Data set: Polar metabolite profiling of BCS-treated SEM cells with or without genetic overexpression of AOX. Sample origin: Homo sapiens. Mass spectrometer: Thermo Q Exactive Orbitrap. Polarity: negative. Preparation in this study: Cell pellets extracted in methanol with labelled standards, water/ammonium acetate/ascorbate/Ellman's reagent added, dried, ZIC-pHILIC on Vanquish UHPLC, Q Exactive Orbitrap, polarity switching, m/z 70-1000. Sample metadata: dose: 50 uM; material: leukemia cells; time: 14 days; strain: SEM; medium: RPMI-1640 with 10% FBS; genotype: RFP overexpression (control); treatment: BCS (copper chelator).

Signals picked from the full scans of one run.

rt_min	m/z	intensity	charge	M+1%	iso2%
7.29	549.025	5.8e4	-	-	-
7.29	197.912	5.6e4	-	-	-
7.31	343.029	1.2e5	-	-	-
7.31	423.039	7.6e4	-	-	-
7.31	113.024	1.0e5	-	-	-
7.31	201.981	9.1e4	-	-	-
7.31	86.025	8.0e4	-	-	-
7.31	177.092	7.9e4	-	-	-
7.31	382.983	7.1e4	-	-	-
7.31	113.061	6.9e4	-	-	-
7.31	118.030	6.4e4	-	-	-
7.31	199.134	6.3e4	-	-	-
7.31	207.023	6.1e4	-	-	-
7.34	120.070	9.9e5	-	-	-
7.34	124.022	2.7e5	-	-	-
7.34	372.971	2.4e5	1	17	-
7.34	158.127	1.2e5	-	-	-
7.34	335.043	7.9e4	-	-	-
7.34	507.035	7.1e4	-	-	-
7.34	200.174	6.9e4	-	-	-
7.34	129.030	5.8e4	-	-	-
7.36	138.002	8.9e5	-	-	-
7.36	461.074	8.3e5	-	-	-
7.36	265.056	2.9e5	-	-	-
7.36	460.078	1.8e5	-	-	-
7.36	215.019	1.6e5	-	-	-
7.36	305.052	8.8e4	-	-	-
7.36	469.083	7.8e4	-	-	-
7.38	398.958	1.3e6	-	-	-
7.38	233.982	1.2e6	-	-	-
7.38	277.995	1.1e6	-	-	-
7.38	273.999	6.6e5	-	-	-
7.38	228.013	6.3e5	-	-	-
7.38	594.977	6.0e5	-	-	-
7.38	330.046	5.4e5	-	-	-
7.38	458.903	3.3e5	1	8	-
7.38	245.014	8.6e4	-	-	-
7.39	122.991	1.3e6	-	-	-
7.39	155.000	1.3e6	-	-	-
7.39	110.991	1.3e6	-	-	-
7.39	362.993	7.6e5	-	-	-
7.39	275.013	7.6e5	1	10	-
7.39	625.951	4.8e5	-	-	-
7.39	178.992	4.7e5	-	-	-
7.39	416.946	4.0e5	-	-	-
7.39	136.040	3.1e5	-	-	-
7.39	106.996	3.1e5	-	-	-
7.39	584.976	2.8e5	-	-	-
7.39	220.179	2.7e5	-	-	-
7.39	148.994	2.5e5	-	-	-
7.39	164.989	1.9e5	-	-	-
7.39	182.995	1.9e5	-	-	-
7.39	146.025	1.8e5	-	-	-
7.39	249.149	1.7e5	-	-	-
7.39	237.124	1.7e5	1	17	-
7.39	198.986	1.6e5	-	-	-
7.39	144.030	1.6e5	-	-	-
7.39	303.035	1.5e5	-	-	-
7.39	182.999	1.5e5	-	-	-
7.39	161.045	1.5e5	-	-	-
7.39	379.978	1.4e5	-	-	-
7.39	171.041	1.2e5	-	-	-
7.39	220.147	1.1e5	-	-	-
7.39	141.056	1.0e5	-	-	-
7.39	217.035	1.0e5	-	-	-
7.39	118.014	9.8e4	-	-	-
7.39	131.071	9.7e4	-	-	-
7.39	464.990	9.6e4	-	-	-
7.39	298.003	9.5e4	-	-	-
7.39	249.170	9.1e4	-	-	-
7.39	152.035	9.0e4	-	-	-
7.39	227.165	8.4e4	-	-	-
7.40	380.986	5.2e5	-	-	-
7.40	462.077	1.5e5	-	-	-
7.41	355.052	1.6e5	-	-	-
7.41	478.089	6.0e4	-	-	-
7.44	171.030	7.8e5	-	-	-
7.44	151.061	4.5e5	-	-	-
7.44	356.998	1.8e5	-	-	-
7.44	135.945	1.6e5	-	-	-
7.44	183.988	9.8e4	-	-	-
7.44	201.040	9.5e4	-	-	-
7.44	96.970	8.0e4	-	-	-
7.44	207.023	6.3e4	-	-	-
7.45	375.074	7.9e4	-	-	-
7.46	112.988	5.4e5	-	-	-
7.46	305.032	2.6e5	-	-	-
7.46	479.084	2.1e5	1	26	-
7.46	365.036	2.0e5	-	-	-
7.46	219.032	1.3e5	-	-	-
7.46	453.088	1.3e5	-	-	-
7.46	487.093	1.0e5	-	-	-
7.46	531.116	1.0e5	-	-	-
7.46	179.056	7.4e4	-	-	-
7.46	304.036	6.7e4	-	-	-
7.46	103.040	6.7e4	-	-	-
7.46	303.045	5.6e4	-	-	-
7.46	227.092	5.6e4	-	-	-
7.48	323.043	6.6e4	-	-	-
7.49	254.015	1.8e5	-	-	-
7.49	143.035	7.3e4	-	-	-
7.49	99.045	6.6e4	-	-	-
7.49	191.011	6.3e4	-	-	-
7.49	183.012	5.9e4	-	-	-
7.49	197.913	5.7e4	-	-	-
7.51	206.030	1.3e6	1	7	-
7.51	87.009	8.2e5	-	-	-
7.51	297.047	4.3e5	-	-	-
7.51	169.000	1.7e5	-	-	-
7.51	185.112	1.1e5	-	-	-
7.51	149.045	1.1e5	-	-	-
7.51	212.075	9.9e4	-	-	-
7.51	527.043	9.8e4	1	26	-
7.51	197.994	8.5e4	-	-	-
7.51	211.134	8.1e4	-	-	-
7.51	137.940	7.8e4	-	-	-
7.51	131.023	7.2e4	-	-	-
7.51	210.034	6.8e4	-	-	-
7.51	172.033	6.4e4	-	-	-
7.51	348.029	6.1e4	-	-	-
7.51	291.008	5.9e4	-	-	-
7.51	307.212	5.9e4	-	-	-
7.51	81.046	5.9e4	-	-	-
7.51	163.040	5.9e4	-	-	-
7.51	279.035	5.7e4	-	-	-
7.51	84.009	5.7e4	-	-	-
7.51	693.026	5.6e4	-	-	-
7.53	476.085	1.4e5	-	-	-
7.53	424.054	1.0e5	-	-	-
7.53	509.033	6.8e4	-	-	-
7.54	112.988	4.2e5	-	-	-
7.54	189.090	2.0e5	-	-	-
7.54	204.088	1.5e5	-	-	-
7.56	625.951	1.6e5	1	34	-
7.56	177.040	1.5e5	-	-	-
7.56	405.047	1.1e5	-	-	-
7.56	183.103	1.0e5	-	-	-
7.56	135.045	8.4e4	-	-	-
7.56	129.030	7.8e4	-	-	-
7.56	93.019	7.5e4	-	-	-
7.56	313.004	6.9e4	-	-	-
7.56	141.092	6.8e4	-	-	-
7.59	122.991	1.1e6	-	-	-
7.59	110.991	8.8e5	-	-	-
7.59	303.974	6.1e5	-	-	-
7.59	260.992	6.1e5	-	-	-
7.59	426.937	5.3e5	-	-	-
7.59	274.000	5.2e5	-	-	-
7.59	275.013	5.1e5	1	13	-
7.59	362.993	4.6e5	1	8	-
7.59	166.054	4.0e5	-	-	-
7.59	228.012	3.9e5	-	-	-
7.59	123.999	3.9e5	-	-	-
7.59	321.985	3.5e5	-	-	-
7.59	406.043	3.5e5	-	-	-
7.59	365.994	3.4e5	-	-	-
7.59	276.987	3.0e5	-	-	-
7.59	261.981	3.0e5	-	-	-
7.59	586.992	2.8e5	1	21	-
7.59	352.971	2.6e5	-	-	-
7.59	223.028	2.5e5	-	-	-
7.59	169.016	1.8e5	-	-	-
7.59	197.977	1.8e5	-	-	-
7.59	416.946	1.6e5	-	-	-
7.59	168.984	1.5e5	-	-	-
7.59	330.047	1.4e5	-	-	-
7.59	197.995	1.4e5	-	-	-
7.59	185.082	1.3e5	-	-	-
7.59	185.118	1.2e5	-	-	-
7.59	321.001	1.1e5	-	-	-
7.59	150.002	1.1e5	-	-	-
7.59	177.092	1.1e5	-	-	-
7.59	133.087	1.1e5	-	-	-
7.59	200.986	1.0e5	-	-	-
7.59	124.994	9.8e4	-	-	-
7.59	127.076	9.5e4	-	-	-
7.59	381.989	9.3e4	-	-	-
7.59	155.071	8.7e4	-	-	-
7.59	230.981	8.2e4	-	-	-
7.59	155.108	7.1e4	-	-	-
7.59	287.058	6.6e4	-	-	-
7.59	281.015	5.9e4	-	-	-
7.59	117.056	5.8e4	-	-	-
7.61	123.015	1.0e6	-	-	-
7.61	347.026	3.1e5	-	-	-
7.61	784.155	2.3e5	1	33	-
7.61	127.004	1.8e5	-	-	-
7.61	425.056	9.9e4	-	-	-
7.61	279.233	8.0e4	-	-	-
7.61	398.058	6.1e4	-	-	-
7.64	75.009	8.8e5	-	-	-
7.64	168.008	2.3e5	-	-	-
7.64	201.981	9.3e4	-	-	-
7.64	219.014	7.9e4	-	-	-
7.64	93.001	6.5e4	-	-	-
7.64	142.014	5.7e4	-	-	-
7.66	80.965	7.5e5	-	-	-
7.66	112.988	5.2e5	-	-	-
7.66	339.200	1.2e5	-	-	-
7.66	96.977	1.1e5	-	-	-
7.66	241.145	6.4e4	-	-	-
7.66	391.571	6.1e4	-	-	-
7.66	336.327	5.8e4	-	-	-
7.69	74.991	1.6e5	-	-	-
7.69	197.996	1.1e5	-	-	-
7.69	205.160	8.7e4	-	-	-
7.69	166.040	7.7e4	-	-	-
7.69	402.061	5.5e4	-	-	-
7.71	115.076	7.4e5	1	7	-
7.71	145.014	6.3e5	1	6	-
7.71	229.986	3.1e5	-	-	-
7.71	396.970	2.8e5	-	-	-
7.71	397.963	2.4e5	-	-	-
7.71	350.975	1.7e5	-	-	-
7.71	584.976	1.3e5	-	-	-
7.71	127.040	7.9e4	-	-	-
7.71	159.103	6.8e4	-	-	-
7.71	277.943	6.7e4	-	-	-
7.71	275.979	5.7e4	-	-	-
7.71	190.007	5.6e4	-	-	-
7.71	299.044	5.5e4	-	-	-
7.74	323.062	2.5e5	-	-	-
7.74	193.072	1.4e5	-	-	-
7.74	149.009	1.1e5	-	-	-
7.74	404.044	8.7e4	-	-	-
7.74	298.047	8.3e4	-	-	-
7.76	143.108	9.0e5	-	-	-
7.76	401.057	4.0e5	-	-	-
7.76	371.066	1.7e5	-	-	-
7.76	163.061	1.3e5	-	-	-
7.76	141.019	1.2e5	-	-	-
7.76	409.025	1.1e5	-	-	-
7.76	331.048	8.5e4	-	-	-
7.76	137.940	7.5e4	-	-	-
7.76	213.149	6.2e4	-	-	-
7.79	162.041	1.7e5	-	-	-
7.79	259.046	1.6e5	-	-	-
7.79	261.149	1.5e5	-	-	-
7.79	422.004	1.4e5	1	21	-
7.79	390.982	1.2e5	-	-	-
7.79	169.087	1.2e5	-	-	-
7.79	325.998	1.1e5	1	8	-
7.79	113.024	1.1e5	-	-	-
7.79	135.971	1.1e5	-	-	-
7.79	379.015	8.7e4	-	-	-
7.79	200.174	8.5e4	-	-	-
7.79	159.066	8.4e4	-	-	-
7.79	96.009	7.5e4	-	-	-
7.79	172.958	7.4e4	-	-	-
7.79	334.996	6.8e4	-	-	-
7.79	172.142	5.7e4	-	-	-
7.81	87.009	1.0e6	-	-	-
7.81	138.986	5.5e5	-	-	-
7.81	408.059	3.6e5	-	-	-
7.81	390.048	2.9e5	-	-	-
7.81	229.986	2.8e5	-	-	-
7.81	276.987	1.6e5	-	-	-
7.81	260.992	1.6e5	-	-	-
7.81	427.054	1.6e5	-	-	-
7.81	426.937	1.4e5	-	-	-
7.81	407.063	1.2e5	-	-	-
7.81	426.070	1.2e5	-	-	-
7.81	397.079	9.5e4	-	-	-
7.81	245.043	7.5e4	-	-	-
7.81	271.949	7.3e4	-	-	-
7.81	124.018	6.4e4	-	-	-
7.81	198.060	6.1e4	-	-	-
7.81	131.023	5.5e4	-	-	-
7.81	273.976	5.5e4	-	-	-
7.83	364.052	2.1e5	-	-	-
7.84	89.024	1.3e6	-	-	-
7.84	112.988	5.6e5	-	-	-
7.84	382.063	3.9e5	-	-	-
7.84	379.069	2.6e5	-	-	-
7.84	408.046	1.8e5	-	-	-
7.84	201.040	1.5e5	-	-	-
7.84	243.051	1.2e5	-	-	-
7.84	197.977	1.0e5	-	-	-
7.84	210.034	8.0e4	-	-	-
7.84	342.045	7.6e4	-	-	-
7.84	189.052	7.5e4	-	-	-
7.84	163.113	7.4e4	-	-	-
7.84	419.068	7.3e4	-	-	-
7.84	251.997	5.7e4	-	-	-
7.84	217.016	5.6e4	-	-	-
7.84	422.055	5.5e4	-	-	-
7.86	586.993	1.4e5	-	-	-
7.86	78.919	1.4e5	-	-	-
7.86	386.034	1.1e5	-	-	-
7.86	92.022	1.1e5	-	-	-
7.86	122.033	7.3e4	-	-	-
7.86	221.030	6.2e4	-	-	-
7.88	270.946	9.9e5	-	-	-
7.88	578.931	9.0e4	-	-	-
7.89	272.944	1.0e6	1	6	-
7.89	143.108	8.9e5	-	-	-
7.89	403.061	2.5e5	-	-	-
7.89	235.170	1.5e5	-	-	-
7.89	80.917	1.2e5	-	-	-
7.89	419.988	1.0e5	-	-	-
7.89	170.028	7.4e4	-	-	-
7.89	305.051	7.2e4	-	-	-
7.89	399.041	7.0e4	-	-	-
7.91	138.986	1.2e6	-	-	-
7.91	364.991	1.1e6	-	-	-
7.91	229.986	7.5e5	-	-	-
7.91	350.975	5.2e5	-	-	-
7.91	365.993	4.5e5	-	-	-
7.91	426.937	4.3e5	-	-	-
7.91	381.031	2.8e5	-	-	-
7.91	260.992	2.6e5	-	-	-
7.91	93.034	2.5e5	-	-	-
7.91	586.993	2.4e5	-	-	-
7.91	275.013	2.3e5	1	15	-
7.91	276.987	1.5e5	-	-	-
7.91	625.951	1.5e5	-	-	-
7.91	274.000	1.5e5	-	-	-
7.91	505.064	1.4e5	1	21	-
7.91	584.976	1.4e5	-	-	-
7.91	151.996	9.3e4	-	-	-
7.91	295.885	9.2e4	-	-	-
7.91	389.052	7.8e4	-	-	-
7.91	123.902	7.7e4	-	-	-
7.91	199.134	6.9e4	-	-	-
7.91	378.073	5.8e4	-	-	-
7.94	351.074	3.0e5	-	-	-
7.94	116.983	1.5e5	-	-	-
7.94	185.987	1.1e5	-	-	-
7.94	297.883	1.0e5	-	-	-
7.94	253.093	9.0e4	-	-	-
7.94	350.077	7.4e4	-	-	-
7.94	187.061	6.4e4	-	-	-
7.94	207.015	6.4e4	-	-	-
7.96	362.040	8.5e5	-	-	-
7.96	380.065	4.6e5	1	11	-
7.96	378.049	4.2e5	1	17	107
7.96	362.054	3.6e5	-	-	-
7.96	433.079	1.0e5	-	-	-
7.96	213.150	6.2e4	-	-	-
7.98	421.043	6.6e4	-	-	-
7.99	145.014	9.5e5	-	-	-
7.99	76.970	2.7e5	-	-	-
7.99	477.069	1.6e5	1	17	-
7.99	377.053	1.5e5	-	-	-
7.99	95.980	1.4e5	-	-	-
7.99	179.056	1.3e5	-	-	-
7.99	379.033	1.3e5	-	-	-
7.99	131.018	1.3e5	-	-	-
7.99	361.058	1.1e5	-	-	-
7.99	344.976	7.9e4	-	-	-
8.02	364.991	5.7e5	-	-	-
8.02	287.052	3.9e5	1	10	-
8.02	426.937	2.3e5	-	-	-
8.02	229.986	1.7e5	-	-	-
8.02	111.020	1.6e5	-	-	-
8.02	353.008	1.5e5	1	13	-
8.02	586.992	1.4e5	-	-	-
8.02	247.994	1.3e5	-	-	-
8.02	625.951	1.3e5	-	-	-
8.02	144.111	1.1e5	-	-	-
8.02	416.947	1.0e5	-	-	-
8.02	350.975	9.9e4	-	-	-
8.02	584.977	9.7e4	-	-	-
8.02	327.047	9.6e4	-	-	-
8.02	260.993	9.1e4	-	-	-
8.02	178.992	7.6e4	-	-	-
8.02	274.000	7.5e4	-	-	-
8.02	276.987	5.8e4	-	-	-
8.04	335.001	8.2e4	-	-	-
8.04	393.048	1.4e5	-	-	-
8.04	213.186	1.3e5	-	-	-
8.04	395.064	8.7e4	-	-	-
8.04	459.025	6.6e4	-	-	-
8.04	319.048	5.9e4	-	-	-
8.06	258.023	1.1e5	-	-	-
8.07	305.024	2.6e5	-	-	-
8.07	315.033	1.6e5	-	-	-
8.07	266.998	1.4e5	-	-	-
8.07	227.008	1.3e5	-	-	-
8.07	277.056	1.2e5	-	-	-
8.07	226.987	8.7e4	-	-	-
8.07	222.981	8.4e4	-	-	-
8.07	173.093	8.1e4	-	-	-
8.07	200.020	6.9e4	-	-	-
8.07	102.056	5.9e4	-	-	-
8.07	474.985	5.7e4	-	-	-
8.09	349.014	4.2e5	1	19	-
8.09	376.050	1.7e5	-	-	-
8.09	160.991	1.5e5	-	-	-
8.09	377.034	1.5e5	-	-	-
8.09	154.014	1.2e5	-	-	-
8.09	431.031	8.8e4	-	-	-
8.11	367.069	2.2e5	1	18	-
8.11	395.044	1.0e5	-	-	-
8.12	112.988	8.5e5	-	-	-
8.12	349.039	5.7e5	-	-	-
8.12	195.051	3.7e5	-	-	-
8.12	167.021	2.9e5	-	-	-
8.12	162.969	1.4e5	-	-	-
8.12	290.056	8.0e4	-	-	-
